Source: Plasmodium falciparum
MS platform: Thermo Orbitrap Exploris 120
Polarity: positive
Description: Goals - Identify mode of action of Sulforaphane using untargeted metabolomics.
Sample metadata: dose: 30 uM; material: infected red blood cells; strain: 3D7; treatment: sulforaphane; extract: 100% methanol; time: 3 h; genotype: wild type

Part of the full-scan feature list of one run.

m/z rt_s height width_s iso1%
329.005 1068 1.7e6 11 -
327.008 1068 1.7e6 11 -
238.180 1068 1.1e6 11 -
230.248 1068 1.0e6 14 -
253.191 1068 7.2e5 6 -
177.055 1068 6.9e5 6 -
280.264 1068 6.5e5 10 -
234.185 1068 6.2e5 8 -
254.175 1068 5.6e5 12 -
411.322 1068 5.2e5 10 -
310.201 1068 4.6e5 18 -
270.243 1068 4.5e5 9 -
296.258 1068 4.3e5 13 -
295.238 1068 4.2e5 10 -
224.164 1068 4.0e5 11 -
216.196 1068 3.9e5 8 -
360.181 1068 3.8e5 9 -
163.075 1068 3.6e5 12 -
448.291 1068 3.3e5 6 -
244.227 1068 2.8e5 5 -
196.133 1068 2.6e5 9 -
356.254 1068 2.2e5 69 -
394.315 1069 1.0e6 24 -
228.196 1069 9.3e5 11 -
228.149 1069 9.1e5 10 -
238.144 1069 8.0e5 16 -
331.002 1069 6.7e5 9 -
348.257 1069 6.7e5 18 -
100.112 1069 6.0e5 95 -
235.180 1069 5.4e5 13 -
220.133 1069 5.1e5 11 -
247.227 1069 4.3e5 7 -
526.874 1069 4.2e5 28 -
275.175 1069 4.1e5 11 -
294.206 1069 3.8e5 13 -
173.165 1069 3.6e5 6 -
353.207 1069 3.6e5 9 -
313.176 1069 3.0e5 12 -
269.211 1069 3.0e5 14 -
298.274 1069 3.0e5 14 -
225.196 1069 2.8e5 5 -
268.227 1069 2.6e5 6 -
271.227 1069 2.5e5 10 -
632.400 1069 2.4e5 5 -
336.311 1069 2.3e5 6 -
227.168 1070 1.4e6 8 -
340.246 1070 1.3e6 10 37
114.091 1070 9.7e5 16 -
197.128 1070 7.7e5 12 -
365.207 1070 7.6e5 13 -
343.154 1070 6.8e5 6 -
223.181 1070 5.4e5 15 -
756.545 1070 4.4e5 7 -
371.327 1070 4.3e5 6 -
230.175 1070 3.8e5 23 -
100.076 1070 3.7e5 113 -
438.369 1070 3.2e5 9 -
263.212 1070 3.1e5 7 -
241.191 1070 3.1e5 5 -
275.258 1070 2.8e5 9 -
217.107 1070 2.8e5 9 -
274.180 1070 2.6e5 8 -
383.218 1071 1.6e6 23 -
222.149 1071 1.1e6 12 -
208.170 1071 1.1e6 18 -
542.395 1071 8.3e5 8 -
290.186 1071 8.1e5 11 -
292.191 1071 6.5e5 14 -
788.543 1071 5.3e5 8 -
276.728 1071 4.9e5 11 -
703.575 1071 4.8e5 11 -
288.253 1071 4.7e5 12 -
627.899 1071 4.2e5 5 -
625.237 1071 3.7e5 13 -
213.178 1071 3.3e5 7 -
298.249 1071 3.3e5 6 -
614.181 1071 3.1e5 7 -
626.234 1071 2.9e5 6 -
334.260 1071 2.7e5 8 -
210.124 1071 2.6e5 11 -
332.280 1071 2.3e5 11 -
351.251 1071 2.2e5 7 -
400.245 1072 1.6e6 25 24
243.207 1072 1.1e6 13 -
286.310 1072 8.2e5 10 -
227.166 1072 6.8e5 13 -
229.191 1072 6.0e5 13 -
303.207 1072 5.1e5 17 -
340.774 1072 4.6e5 9 -
250.180 1072 4.1e5 15 -
214.180 1072 3.6e5 11 -
347.233 1072 3.2e5 11 -
344.074 1072 2.6e5 13 -
227.183 1073 1.7e6 40 -
475.873 1073 9.7e5 14 -
198.149 1073 9.4e5 17 -
680.549 1073 6.8e5 6 -
403.233 1073 6.3e5 18 -
194.154 1073 6.0e5 21 -
212.164 1073 5.8e5 14 -
